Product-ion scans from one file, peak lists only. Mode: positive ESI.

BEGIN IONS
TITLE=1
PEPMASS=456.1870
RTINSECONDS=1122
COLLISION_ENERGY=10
50.902 1
52.998 1
116.007 1
121.837 1
178.227 2
204.827 1
206.039 1
236.059 1
280.050 20
281.047 1
351.734 1
366.054 1
396.063 1
410.101 2
428.109 2
444.088 1
456.188 100
END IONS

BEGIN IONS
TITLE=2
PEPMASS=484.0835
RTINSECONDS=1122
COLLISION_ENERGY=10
129.937 2
161.901 1
179.963 1
293.106 1
330.946 2
362.388 1
429.869 1
443.123 9
461.094 2
484.083 100
END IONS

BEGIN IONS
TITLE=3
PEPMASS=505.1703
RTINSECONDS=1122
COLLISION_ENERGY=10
291.841 3
293.139 5
294.142 17
311.200 3
445.138 100
446.098 3
463.148 18
464.110 37
465.023 3
505.174 14
END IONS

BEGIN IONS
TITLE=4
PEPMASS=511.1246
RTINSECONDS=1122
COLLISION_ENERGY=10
140.947 4
152.834 4
178.227 4
237.788 4
302.249 4
304.231 5
305.344 4
317.071 8
349.004 4
391.070 61
416.242 4
425.084 7
430.989 4
433.081 8
451.092 100
469.102 5
470.064 86
488.077 9
511.124 7
END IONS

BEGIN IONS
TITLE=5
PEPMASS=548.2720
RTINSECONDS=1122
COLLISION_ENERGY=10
53.079 2
80.036 2
82.949 1
85.047 1
127.916 2
198.002 1
248.799 2
299.309 2
310.080 2
462.951 2
492.047 3
510.187 2
512.701 2
517.129 3
548.272 100
END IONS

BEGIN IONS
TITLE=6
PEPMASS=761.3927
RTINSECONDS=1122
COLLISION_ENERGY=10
761.392 100
END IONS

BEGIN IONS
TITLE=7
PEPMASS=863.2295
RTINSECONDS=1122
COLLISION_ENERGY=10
451.091 9
511.164 100
687.197 8
END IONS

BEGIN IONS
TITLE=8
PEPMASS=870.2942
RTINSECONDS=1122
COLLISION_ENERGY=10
160.949 3
318.778 3
446.097 5
463.110 24
464.109 100
518.230 6
564.980 3
694.260 3
772.216 3
804.987 3
805.738 3
851.788 3
END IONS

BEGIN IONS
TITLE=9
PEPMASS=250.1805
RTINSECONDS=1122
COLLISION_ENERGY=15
51.040 5
58.065 100
139.924 6
159.101 3
163.949 5
189.972 8
194.014 9
204.034 7
207.981 7
208.907 6
209.084 6
220.029 22
222.045 10
226.919 15
227.022 30
227.095 22
232.106 7
248.024 20
250.178 81
END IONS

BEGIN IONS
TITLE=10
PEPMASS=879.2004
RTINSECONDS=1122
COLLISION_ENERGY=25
291.031 100
309.042 15
END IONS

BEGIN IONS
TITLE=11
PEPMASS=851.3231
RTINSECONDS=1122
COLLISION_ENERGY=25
267.097 4
269.105 10
277.052 15
287.117 26
329.127 5
385.117 4
427.127 22
445.138 100
463.149 14
499.258 11
END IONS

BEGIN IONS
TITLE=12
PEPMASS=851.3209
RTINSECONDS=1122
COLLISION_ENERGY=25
59.944 3
65.028 4
66.977 4
103.931 3
172.833 4
194.066 3
196.221 4
249.805 3
269.105 12
277.052 5
280.128 4
287.116 27
295.753 4
328.730 4
329.127 7
329.920 4
385.116 5
410.015 4
427.127 18
445.138 100
463.149 12
467.120 5
478.710 4
499.258 11
599.807 4
611.561 4
676.900 5
END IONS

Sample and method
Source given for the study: Homo sapiens
Study: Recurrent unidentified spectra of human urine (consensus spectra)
